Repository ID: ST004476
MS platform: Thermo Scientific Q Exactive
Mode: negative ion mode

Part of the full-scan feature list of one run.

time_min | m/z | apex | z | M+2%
17.00 | 483.965 | 3.1e5 | - | -
17.00 | 776.507 | 2.6e5 | - | -
17.00 | 125.993 | 2.4e5 | - | -
17.00 | 729.976 | 2.3e5 | - | -
17.00 | 685.976 | 2.3e5 | - | -
17.00 | 603.478 | 2.3e5 | - | -
17.00 | 116.929 | 2.2e5 | - | -
17.00 | 652.963 | 1.3e5 | - | -
17.00 | 602.950 | 1.2e5 | - | -
17.00 | 568.985 | 8.3e5 | - | -
17.00 | 647.972 | 3.4e5 | - | -
17.00 | 915.486 | 2.5e5 | - | -
17.00 | 876.968 | 2.4e5 | - | -
17.00 | 595.462 | 1.4e5 | - | -
17.00 | 804.956 | 1.3e5 | - | -
17.00 | 384.951 | 1.3e5 | - | -
17.01 | 758.966 | 6.1e5 | - | -
17.01 | 852.950 | 5.6e5 | 1 | -
17.01 | 788.488 | 4.3e5 | - | -
17.01 | 942.940 | 4.0e5 | - | -
17.01 | 763.959 | 3.3e5 | - | -
17.01 | 677.465 | 3.2e5 | - | -
17.01 | 838.954 | 2.7e5 | - | -
17.01 | 283.961 | 2.5e5 | - | -
17.01 | 424.982 | 1.4e5 | - | -
17.01 | 736.006 | 1.4e5 | - | -
17.01 | 721.959 | 5.4e5 | - | -
17.01 | 606.970 | 4.9e5 | - | -
17.01 | 522.011 | 3.9e5 | - | -
17.01 | 550.949 | 3.8e5 | - | -
17.01 | 718.957 | 2.8e5 | - | -
17.01 | 248.996 | 2.7e5 | - | -
17.01 | 554.038 | 2.5e5 | - | -
17.01 | 733.015 | 1.5e5 | - | -
17.01 | 362.987 | 1.4e5 | - | -
17.02 | 82.003 | 5.4e5 | - | -
17.02 | 927.968 | 3.3e5 | - | -
17.02 | 365.964 | 2.6e5 | - | -
17.02 | 346.010 | 1.8e5 | - | -
17.02 | 823.982 | 1.5e5 | - | -
17.02 | 387.276 | 5.8e5 | - | -
17.02 | 706.985 | 4.1e5 | - | -
17.02 | 788.989 | 2.9e5 | - | -
17.02 | 845.463 | 1.5e5 | - | -
17.02 | 524.938 | 1.3e5 | - | -
17.02 | 369.980 | 1.2e5 | - | -
17.03 | 676.964 | 8.5e5 | - | -
17.03 | 587.474 | 5.3e5 | - | -
17.03 | 755.975 | 4.0e5 | - | -
17.03 | 592.975 | 3.9e5 | - | -
17.03 | 113.993 | 3.4e5 | - | -
17.03 | 95.025 | 2.9e5 | - | -
17.03 | 794.963 | 2.8e5 | - | -
17.03 | 940.512 | 2.6e5 | - | -
17.03 | 541.978 | 7.2e5 | - | -
17.03 | 387.265 | 5.9e5 | - | -
17.03 | 803.960 | 5.9e5 | - | -
17.03 | 759.467 | 5.4e5 | - | -
17.03 | 602.976 | 4.8e5 | - | -
17.03 | 665.984 | 3.9e5 | - | -
17.03 | 118.970 | 3.4e5 | - | -
17.03 | 769.021 | 2.4e5 | - | -
17.03 | 647.944 | 1.2e5 | - | -
17.03 | 691.188 | 1.2e5 | - | -
17.04 | 922.972 | 4.0e5 | - | -
17.04 | 494.994 | 3.4e5 | - | -
17.04 | 751.976 | 3.0e5 | - | -
17.04 | 154.062 | 2.3e5 | - | -
17.04 | 183.013 | 4.9e5 | - | -
17.04 | 120.038 | 4.8e5 | - | -
17.04 | 725.953 | 3.4e5 | - | -
17.04 | 377.091 | 2.8e5 | - | -
17.04 | 633.980 | 2.8e5 | - | -
17.04 | 140.978 | 1.6e5 | - | -
17.04 | 964.473 | 1.5e5 | - | -
17.05 | 643.977 | 4.7e5 | - | -
17.05 | 583.481 | 4.4e5 | - | -
17.05 | 934.951 | 4.1e5 | - | -
17.05 | 781.000 | 4.0e5 | - | -
17.05 | 729.945 | 2.3e5 | - | -
17.05 | 893.949 | 1.6e5 | - | -
17.05 | 973.527 | 1.2e5 | - | -
17.05 | 82.003 | 6.5e5 | - | -
17.05 | 800.468 | 4.0e5 | - | -
17.05 | 796.958 | 2.9e5 | - | -
17.05 | 829.990 | 2.9e5 | - | -
17.05 | 713.970 | 2.7e5 | - | -
17.06 | 120.020 | 1.4e5 | - | -
17.06 | 101.011 | 1.3e5 | - | -
17.06 | 717.966 | 6.2e5 | - | -
17.06 | 792.978 | 3.6e5 | - | -
17.07 | 386.777 | 7.0e5 | - | -
17.07 | 636.017 | 4.2e5 | - | -
17.07 | 817.510 | 3.7e5 | - | -
17.07 | 764.526 | 2.7e5 | - | -
17.07 | 261.979 | 1.3e5 | - | -
17.07 | 768.520 | 6.1e5 | - | -
17.07 | 624.981 | 4.2e5 | - | -
17.07 | 521.969 | 3.5e5 | - | -
17.07 | 728.020 | 3.3e5 | - | -
